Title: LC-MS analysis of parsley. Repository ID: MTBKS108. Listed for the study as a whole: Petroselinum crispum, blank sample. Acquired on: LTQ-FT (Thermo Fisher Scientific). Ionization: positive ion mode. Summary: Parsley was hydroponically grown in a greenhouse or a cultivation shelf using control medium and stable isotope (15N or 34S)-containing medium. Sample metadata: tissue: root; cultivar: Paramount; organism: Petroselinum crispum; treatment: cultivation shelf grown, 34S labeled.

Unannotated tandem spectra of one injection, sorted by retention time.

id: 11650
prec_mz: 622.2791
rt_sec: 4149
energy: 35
mz: [472.3840,475.3334,493.3455,604.4675]
height: [2,100,3,2]

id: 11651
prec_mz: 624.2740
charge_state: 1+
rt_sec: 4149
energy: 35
mz: [477.5374,478.3386,479.3672,496.2358,607.3970]
height: [39,100,16,4,2]

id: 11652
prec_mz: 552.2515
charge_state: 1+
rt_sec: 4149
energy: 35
mz: [178.9400,274.1152,279.2339,310.1174,405.2932,423.2437,477.2559,534.3845]
height: [2,4,14,3,100,16,9,4]

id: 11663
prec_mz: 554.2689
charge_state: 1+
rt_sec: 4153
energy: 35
mz: [181.0250,279.2379,310.2185,405.3574,407.2432,425.1848,479.3400,536.4361]
height: [8,3,4,2,100,36,13,3]

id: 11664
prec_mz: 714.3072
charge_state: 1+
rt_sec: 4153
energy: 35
mz: [238.1148,256.0097,274.1160,405.2570,423.1541,629.7289,630.4316,660.4492,678.2292,696.2149]
height: [6,5,19,43,15,3,23,11,10,100]

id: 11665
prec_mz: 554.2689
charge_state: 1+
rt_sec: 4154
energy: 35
mz: [164.0161,180.9839,279.1410,310.1556,407.3208,408.3009,425.1718,426.2586,479.3477,480.3381]
height: [2,9,3,5,100,29,52,10,14,6]

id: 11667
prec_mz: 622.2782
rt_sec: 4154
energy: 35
mz: [472.3952,475.2943,493.2432,604.3891]
height: [3,100,2,3]

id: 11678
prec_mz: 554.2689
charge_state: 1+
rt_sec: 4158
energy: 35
mz: [163.9302,181.0248,279.1159,310.1633,407.3064,425.1353,479.3570,536.4249]
height: [2,9,4,4,100,43,16,2]

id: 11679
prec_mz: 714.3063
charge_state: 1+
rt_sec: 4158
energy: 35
mz: [238.1608,256.1335,274.0802,405.2433,423.3390,629.6739,630.3204,660.3712,678.4062,695.7280,696.3429]
height: [8,6,23,56,15,3,28,13,13,19,100]

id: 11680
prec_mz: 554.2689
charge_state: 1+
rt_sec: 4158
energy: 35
mz: [163.9893,180.9849,279.1574,310.1526,407.2993,408.3094,425.1909,426.2667,479.3406,480.3551]
height: [2,11,3,5,100,27,48,11,13,4]

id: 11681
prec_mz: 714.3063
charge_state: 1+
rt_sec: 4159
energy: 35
mz: [238.1896,256.0771,274.0611,405.3032,423.1550,630.2813,660.3078,678.2600,696.2681,697.3511]
height: [9,4,24,58,23,27,11,12,100,6]

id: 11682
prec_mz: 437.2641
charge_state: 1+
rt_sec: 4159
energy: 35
mz: [283.1672,401.2848,419.2717]
height: [3,4,100]

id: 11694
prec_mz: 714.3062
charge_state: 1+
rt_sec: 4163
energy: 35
mz: [238.1087,256.1540,274.1589,405.2858,423.3170,630.3725,660.2892,678.3693,696.2061]
height: [7,4,21,46,12,24,14,11,100]

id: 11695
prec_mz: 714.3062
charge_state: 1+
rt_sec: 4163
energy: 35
mz: [238.1518,256.1307,274.0882,405.2875,423.1447,630.2995,660.3602,678.3433,696.2635,697.3224]
height: [8,5,26,61,23,27,11,12,100,5]

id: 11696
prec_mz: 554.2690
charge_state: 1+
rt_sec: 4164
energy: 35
mz: [180.9693,279.1963,310.1893,407.3259,408.2675,425.1763,426.2847,479.3031,480.3280,536.3790,537.4747]
height: [10,3,6,100,37,50,16,13,7,2,2]

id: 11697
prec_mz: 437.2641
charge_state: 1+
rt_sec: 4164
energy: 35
mz: [401.3875,419.2706]
height: [4,100]

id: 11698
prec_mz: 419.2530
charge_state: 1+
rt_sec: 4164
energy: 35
mz: [144.0861,210.2065,239.1344,258.2573,259.1637,276.2377,341.2964,373.3086,374.2883,383.3449,384.4106,391.3704,401.3007,402.2977]
height: [8,3,16,3,8,3,3,5,9,26,18,5,100,58]

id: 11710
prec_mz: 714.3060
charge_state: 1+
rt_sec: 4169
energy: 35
mz: [238.1254,256.0404,274.1515,405.3040,423.1303,630.2956,660.3407,678.3041,696.2691,697.2908]
height: [8,5,23,58,22,27,11,13,100,5]

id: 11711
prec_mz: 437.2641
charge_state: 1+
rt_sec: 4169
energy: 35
mz: [283.1100,362.9565,401.3239,418.6890,419.3010]
height: [2,4,6,9,100]

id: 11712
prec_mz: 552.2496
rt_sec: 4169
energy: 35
mz: [274.0270,279.1989,310.1903,405.2429,423.2980,477.4260,533.4630,534.3514]
height: [2,3,3,100,10,7,2,3]

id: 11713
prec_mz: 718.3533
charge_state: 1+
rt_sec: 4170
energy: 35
mz: [375.3478,391.3773,409.4561,443.3314,486.2905,553.4124,571.3723,589.3621,625.5875,643.5381,682.4280,699.2271,700.3846,701.4431]
height: [8,4,8,19,4,4,52,100,4,23,5,6,47,4]

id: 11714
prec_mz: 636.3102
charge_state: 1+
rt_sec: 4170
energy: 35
mz: [191.0960,211.0681,240.2080,297.2112,315.1518,361.1925,387.3737,404.2014,415.2946,490.4187,506.3381,507.3725,561.2780,618.4280]
height: [6,11,9,12,26,91,14,27,7,13,7,100,21,9]

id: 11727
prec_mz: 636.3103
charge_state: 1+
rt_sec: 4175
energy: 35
mz: [211.0344,240.0644,297.2253,315.1188,326.2921,361.2187,362.3200,387.2189,404.2573,405.3510,490.3629,507.3038,508.3713,561.4151]
height: [9,7,8,24,5,75,13,13,19,4,11,100,18,12]

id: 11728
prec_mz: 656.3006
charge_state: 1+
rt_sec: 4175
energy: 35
mz: [405.2610,423.0661]
height: [100,2]

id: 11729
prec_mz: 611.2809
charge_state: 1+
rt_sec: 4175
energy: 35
mz: [393.2599,399.2747,417.2810,423.2305,425.2469,443.2287,464.3215,543.3638,548.3910,557.3574,561.4641,575.3392,592.5115,593.3453]
height: [14,16,6,7,6,4,7,6,6,9,6,51,19,100]

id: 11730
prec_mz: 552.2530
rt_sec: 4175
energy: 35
mz: [180.9593,310.0533,405.2542,422.7291,423.3328,477.2537,534.3237,536.3331]
height: [2,3,100,3,7,9,2,2]

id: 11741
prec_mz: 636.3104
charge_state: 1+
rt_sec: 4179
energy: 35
mz: [191.1950,211.0643,240.2142,297.2056,315.1550,325.3058,326.2689,361.1852,387.3411,404.1714,415.2919,490.3862,507.2586,561.4224]
height: [5,10,6,10,27,5,8,85,18,23,6,14,100,19]

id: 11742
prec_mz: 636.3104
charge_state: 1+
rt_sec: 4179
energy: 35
mz: [191.1672,211.0235,237.0323,297.1534,315.1292,361.2125,362.3053,387.2220,388.2541,404.1982,490.3522,507.2723,508.2975,561.3688]
height: [5,11,5,9,24,75,13,17,5,20,15,100,21,16]

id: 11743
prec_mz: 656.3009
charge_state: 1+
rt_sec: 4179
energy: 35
mz: [234.0800,405.2683,423.2265]
height: [2,100,2]

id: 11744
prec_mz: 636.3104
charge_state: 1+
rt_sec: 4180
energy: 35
mz: [211.0685,212.0660,240.0802,315.1238,316.2433,361.2015,362.2236,388.3599,405.2399,491.3652,507.4525,508.3094,509.3980,562.3506]
height: [8,8,7,15,13,37,59,12,21,15,36,100,13,16]

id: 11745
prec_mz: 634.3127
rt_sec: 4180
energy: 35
mz: [209.1266,295.2018,297.1056,313.2150,358.2268,359.2930,384.2728,385.2780,386.3638,402.2589,487.2098,488.3307,505.2659,559.4352]
height: [11,10,51,24,27,74,61,16,11,37,100,14,90,25]

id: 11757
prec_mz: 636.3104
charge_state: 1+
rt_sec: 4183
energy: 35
mz: [191.1853,210.9706,240.2119,297.1030,315.1341,361.1931,362.3115,387.1978,404.2017,415.1394,490.2852,507.2679,508.3189,561.3082]
height: [6,11,7,10,23,74,13,16,20,6,12,100,19,15]

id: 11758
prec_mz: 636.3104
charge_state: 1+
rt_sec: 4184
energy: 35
mz: [210.9850,315.1208,316.1700,361.2076,362.2325,363.3086,388.3370,404.3901,405.2503,491.3678,507.4840,508.3165,509.3055,562.3679]
height: [10,17,12,34,60,7,13,10,15,12,26,100,17,13]

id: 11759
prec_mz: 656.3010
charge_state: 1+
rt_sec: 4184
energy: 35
mz: [234.2070,405.2637,423.1808]
height: [2,100,2]

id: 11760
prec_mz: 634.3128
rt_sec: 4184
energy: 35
mz: [209.1771,295.1420,297.1348,313.1415,358.4149,359.3725,384.3474,385.2721,386.3137,402.2441,487.2344,488.3810,505.3255,559.3565]
height: [11,11,54,24,30,66,74,17,13,36,100,16,90,27]

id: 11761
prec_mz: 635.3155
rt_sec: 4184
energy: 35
mz: [209.0782,297.1146,313.1741,358.3363,359.2239,360.2614,384.3108,385.2678,402.2097,487.2584,488.3199,505.2546,506.3185,559.3931]
height: [11,48,19,25,64,18,46,28,29,77,37,100,30,19]

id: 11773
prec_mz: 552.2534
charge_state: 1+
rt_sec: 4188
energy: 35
mz: [181.0107,405.3062,406.3058,423.1203,424.2079,477.2655,478.2740]
height: [2,100,31,12,3,8,2]

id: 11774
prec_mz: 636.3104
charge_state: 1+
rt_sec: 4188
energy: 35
mz: [211.0178,212.0694,315.1642,316.1091,361.2506,362.2182,388.2291,404.2626,405.2325,491.3954,507.4648,508.3293,509.3478,562.3658]
height: [9,8,17,13,33,53,9,10,16,14,24,100,14,15]

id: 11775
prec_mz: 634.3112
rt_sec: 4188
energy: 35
mz: [209.0878,295.1453,297.2034,313.1370,358.3643,359.3275,384.3109,385.2468,386.3907,402.2387,487.2180,488.3536,505.3538,559.4139]
height: [12,9,59,25,38,62,63,21,10,31,100,12,91,29]

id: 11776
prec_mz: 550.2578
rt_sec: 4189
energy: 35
mz: [403.2830,421.1150,475.3293,532.2426]
height: [100,8,8,2]

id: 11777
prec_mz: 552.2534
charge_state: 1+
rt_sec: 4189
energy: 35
mz: [180.9879,405.3015,406.3356,407.3408,423.2392,424.1738,425.1129,478.3193,479.3898,536.4691]
height: [4,38,62,100,3,6,8,4,14,4]

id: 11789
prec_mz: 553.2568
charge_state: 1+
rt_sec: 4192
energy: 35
mz: [405.3177,406.2950,423.1326,424.2013,477.2678,478.3549]
height: [100,35,12,3,7,3]

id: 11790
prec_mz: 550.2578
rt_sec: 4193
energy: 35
mz: [403.3188,421.1377,475.2672]
height: [100,7,8]

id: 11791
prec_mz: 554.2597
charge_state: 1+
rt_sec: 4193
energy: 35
mz: [405.2971,406.3153,407.2894,423.1499,424.1721,425.0982,478.3077,479.3397]
height: [31,100,24,3,10,2,8,3]

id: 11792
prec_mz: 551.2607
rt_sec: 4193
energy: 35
mz: [179.0172,403.3119,404.4021,421.1505,422.2073,475.2878]
height: [3,100,33,13,3,6]

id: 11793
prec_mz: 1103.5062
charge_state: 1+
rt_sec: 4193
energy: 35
mz: [460.2713,563.6894,590.6469,628.3361,827.8157,845.2899,892.2512,983.5127,1009.7870,1059.4766,1085.8192,1090.9854]
height: [81,15,74,44,21,77,18,100,44,22,79,94]

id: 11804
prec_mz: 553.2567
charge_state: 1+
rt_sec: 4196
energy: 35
mz: [405.2924,406.3840,423.1342,424.1696,477.2628,478.4127]
height: [100,39,11,4,6,3]

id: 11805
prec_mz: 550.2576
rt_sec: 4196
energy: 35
mz: [403.2877,421.1475,475.2838]
height: [100,8,8]

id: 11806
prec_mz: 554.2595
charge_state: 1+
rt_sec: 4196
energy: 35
mz: [405.3410,406.3107,407.2944,423.1432,424.2161,478.3112]
height: [29,100,20,3,11,8]

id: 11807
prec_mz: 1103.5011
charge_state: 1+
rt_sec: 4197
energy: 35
mz: [885.4657,928.6918,932.7849,957.7426,1084.7026]
height: [78,45,100,17,78]

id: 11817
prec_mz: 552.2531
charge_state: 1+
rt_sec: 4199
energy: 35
mz: [405.2432,423.2914,477.3511]
height: [100,7,8]

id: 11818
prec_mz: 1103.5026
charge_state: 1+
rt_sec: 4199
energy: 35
mz: [493.7272,652.0662,687.7057,794.7604,1041.2020]
height: [46,32,58,21,100]

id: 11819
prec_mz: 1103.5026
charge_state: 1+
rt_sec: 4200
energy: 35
mz: [405.2468,477.3936,552.2693,794.6827,830.3647,926.8123,974.8687,1028.6035,1029.3772,1057.7216,1086.6674]
height: [36,17,100,6,9,3,4,4,3,2,4]

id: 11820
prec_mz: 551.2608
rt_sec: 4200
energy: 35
mz: [308.1812,403.3000,404.2679,421.1229,422.1752,475.2916,476.3654]
height: [3,100,28,14,3,6,3]

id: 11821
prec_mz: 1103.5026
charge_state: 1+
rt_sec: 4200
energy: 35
mz: [405.3163,463.3492,478.4410,491.5083,509.7138,552.2955,553.2872,751.5191,932.8208,975.4744,1060.6132,1086.6257,1087.6534]
height: [56,4,9,5,9,72,100,11,16,28,25,4,37]

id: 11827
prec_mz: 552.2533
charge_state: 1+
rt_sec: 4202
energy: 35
mz: [405.2746,423.3140,477.3046]
height: [100,6,8]

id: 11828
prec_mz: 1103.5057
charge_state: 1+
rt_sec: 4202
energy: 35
mz: [372.2563,405.1783,423.2384,488.9695,552.2476,569.3997,571.3638,682.2042,795.5142,826.6439,941.7983,949.4647,975.6365,1029.7780]
height: [15,22,19,29,93,26,14,17,8,21,16,15,100,13]

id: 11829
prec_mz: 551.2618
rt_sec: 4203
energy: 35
mz: [403.2734,404.2910,421.1556,475.3096]
height: [100,26,11,6]

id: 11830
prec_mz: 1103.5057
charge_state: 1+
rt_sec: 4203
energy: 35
mz: [540.5417,552.4105,553.4059,557.6628,594.9731,710.6923,769.1904,794.7840,924.7473,975.5181,996.2664,1060.6763,1069.8969,1087.2327]
height: [30,55,100,30,27,24,37,37,46,21,68,59,41,33]

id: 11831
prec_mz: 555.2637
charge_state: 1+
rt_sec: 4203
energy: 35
mz: [181.0233,405.3070,406.3026,407.3118,408.3980,423.2037,424.3451,425.1765,426.2146,478.6680,479.3636,480.4777,536.1702,537.2684]
height: [2,26,61,100,40,2,7,11,5,3,9,6,2,2]

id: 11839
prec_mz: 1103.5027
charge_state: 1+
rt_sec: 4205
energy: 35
mz: [558.6680,569.6488,794.3625,854.3140,870.5029,930.7140,932.7207,939.4822,958.5162,994.0459,1040.7463,1041.6399,1076.1031,1086.3918]
height: [37,33,81,76,44,46,35,89,28,15,100,31,24,19]

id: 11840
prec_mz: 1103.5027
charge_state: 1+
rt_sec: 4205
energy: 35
mz: [447.3488,464.8566,553.2262,716.7787,795.7598,828.3087,975.5667,986.9995,1010.8204,1034.7793,1060.7161,1061.5508,1073.7037,1087.0925]
height: [28,35,100,40,42,50,41,34,41,73,33,51,36,88]

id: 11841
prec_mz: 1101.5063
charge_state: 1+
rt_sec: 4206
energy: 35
mz: [954.5541,1000.7748]
height: [100,89]

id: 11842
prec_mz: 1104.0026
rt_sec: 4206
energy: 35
mz: [405.3687,534.6718,552.2032,648.2355,758.6117,805.6873,828.6669,861.5204,917.9906,931.3237,974.4275,990.5209,1023.6511,1028.6426]
height: [47,6,100,6,5,10,14,8,9,9,65,6,18,6]

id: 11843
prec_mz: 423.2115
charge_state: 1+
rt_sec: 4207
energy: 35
mz: [405.3584]
height: [100]

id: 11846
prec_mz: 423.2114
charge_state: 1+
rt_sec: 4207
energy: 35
mz: [405.2889]
height: [100]

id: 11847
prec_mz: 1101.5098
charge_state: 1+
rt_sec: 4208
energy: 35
mz: [1082.8644]
height: [100]

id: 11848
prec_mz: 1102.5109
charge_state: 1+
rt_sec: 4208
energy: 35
mz: [372.3831,513.4167,758.1416,1055.6102,1083.6350]
height: [44,72,100,78,46]

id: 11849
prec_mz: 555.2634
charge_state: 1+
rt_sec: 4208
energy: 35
mz: [181.0399,405.3035,406.3483,407.3181,408.3022,424.2323,425.1575,426.1230,478.3192,479.2604,480.3230,537.3253]
height: [3,26,74,100,54,7,13,7,4,8,8,3]

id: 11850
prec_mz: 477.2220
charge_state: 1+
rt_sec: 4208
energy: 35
mz: [172.0464,189.0325,217.9920,235.0141,277.2137,320.3000,459.2923]
height: [6,10,2,100,4,3,2]

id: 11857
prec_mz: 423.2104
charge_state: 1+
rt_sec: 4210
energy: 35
mz: [405.2823]
height: [100]

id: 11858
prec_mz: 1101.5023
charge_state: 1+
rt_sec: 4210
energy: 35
mz: [366.3279,582.4366,692.7939,776.5140,1082.9626]
height: [24,27,73,77,100]

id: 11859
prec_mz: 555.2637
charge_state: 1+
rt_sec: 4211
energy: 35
mz: [181.0056,405.2598,406.3165,407.3237,408.2600,423.1037,424.1716,425.1344,426.2554,478.1684,479.3127,480.4035,536.4146]
height: [2,26,54,100,38,3,7,12,3,4,10,6,3]

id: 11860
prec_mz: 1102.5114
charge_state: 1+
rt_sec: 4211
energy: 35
mz: [771.9954,792.5611,972.5751,998.8728,1024.0116,1045.7070]
height: [100,69,63,41,54,25]

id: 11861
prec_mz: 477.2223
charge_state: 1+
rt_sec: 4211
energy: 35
mz: [171.9416,189.0747,235.0033,277.1720,320.1531,459.1994]
height: [6,10,100,4,5,5]

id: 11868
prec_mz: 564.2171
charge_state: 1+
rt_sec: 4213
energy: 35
mz: [266.1529,272.2066,293.1471,351.1915,356.3514,384.2944,443.2712,461.3575,471.2931,489.2422,520.3611,528.2697,536.2960,546.4623]
height: [3,27,5,3,3,99,4,20,4,100,7,3,4,25]

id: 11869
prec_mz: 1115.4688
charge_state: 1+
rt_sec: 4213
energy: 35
mz: [549.8352,550.6507,632.8729,753.3408,812.4556,819.5563,865.5800,918.4188,970.6525,986.3390,1053.4377,1071.7029,1079.5116,1084.4915]
height: [77,31,60,21,56,44,47,51,100,68,41,66,71,64]

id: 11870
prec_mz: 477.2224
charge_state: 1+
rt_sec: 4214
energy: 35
mz: [171.9757,189.1244,217.0621,235.0208,277.2024,320.1689,459.3203]
height: [5,8,3,100,3,3,3]

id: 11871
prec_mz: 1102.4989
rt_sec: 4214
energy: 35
mz: [364.1087,450.4183,748.7339,783.4646,858.8005,873.5137,883.2489,919.6663,955.3875,972.5686,1058.0051,1084.4526]
height: [59,10,53,100,38,23,45,38,16,26,65,63]

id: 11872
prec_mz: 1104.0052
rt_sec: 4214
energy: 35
mz: [405.1651,552.2369,570.5384,656.4539,681.4464,952.9247,956.9008,974.2322,974.9280,1010.5739,1044.1035,1085.3025]
height: [22,100,7,28,13,20,7,10,31,14,9,14]

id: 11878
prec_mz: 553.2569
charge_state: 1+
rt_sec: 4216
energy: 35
mz: [181.0821,405.2842,406.2972,423.1013,424.2695,477.3033,478.4191]
height: [2,100,39,11,3,9,4]

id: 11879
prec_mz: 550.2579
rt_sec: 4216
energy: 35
mz: [403.2935,421.1880,475.3675]
height: [100,7,8]

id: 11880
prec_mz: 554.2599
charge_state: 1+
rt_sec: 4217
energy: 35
mz: [405.3063,406.2844,407.3143,423.2809,424.1588,477.7712,478.3967]
height: [28,100,21,4,11,3,6]

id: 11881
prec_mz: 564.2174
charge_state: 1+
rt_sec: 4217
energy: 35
mz: [247.1719,272.1818,293.1822,356.2689,384.2926,385.2222,443.3114,461.2474,488.7346,489.4186,507.3713,520.3945,536.3765,546.4029]
height: [2,21,5,2,100,3,2,12,7,35,4,4,3,13]

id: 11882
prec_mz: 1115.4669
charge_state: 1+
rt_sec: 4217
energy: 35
mz: [580.6498,650.6235,692.5794,769.6044,889.5887,967.1030,985.8036,986.5582,1006.7783,1096.6761,1098.6475]
height: [16,17,60,54,13,39,79,42,100,18,30]

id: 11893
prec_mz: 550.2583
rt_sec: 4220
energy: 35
mz: [403.3120,421.1314,475.3265]
height: [100,8,7]

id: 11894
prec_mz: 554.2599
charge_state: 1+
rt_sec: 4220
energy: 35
mz: [405.3147,406.3173,407.3611,423.3608,424.2347,425.2440,477.7263,478.3879,479.4119]
height: [34,100,39,4,10,3,3,6,4]

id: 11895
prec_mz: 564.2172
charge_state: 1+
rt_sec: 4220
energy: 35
mz: [247.2318,266.2330,272.1966,293.1820,356.4135,369.2211,384.2748,443.2620,461.3180,471.3043,489.2197,520.3759,536.3904,546.2586]
height: [4,4,19,7,3,4,93,5,19,5,100,5,3,27]

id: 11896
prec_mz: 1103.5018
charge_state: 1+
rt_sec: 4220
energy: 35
mz: [386.4097,557.4983,617.7709,649.7036,821.6525,848.1073,899.3370,941.0974,966.6699,973.8616,996.3726,1039.8938,1066.0764,1084.8872]
height: [20,23,22,23,9,43,14,19,13,49,57,18,18,100]

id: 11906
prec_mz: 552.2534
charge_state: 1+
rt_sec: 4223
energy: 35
mz: [405.2804,423.2748,477.2275]
height: [100,6,7]

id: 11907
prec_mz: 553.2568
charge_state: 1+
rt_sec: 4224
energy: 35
mz: [181.1090,405.3137,406.3049,423.1287,424.1814,477.2764,478.4591]
height: [2,100,41,11,3,7,4]
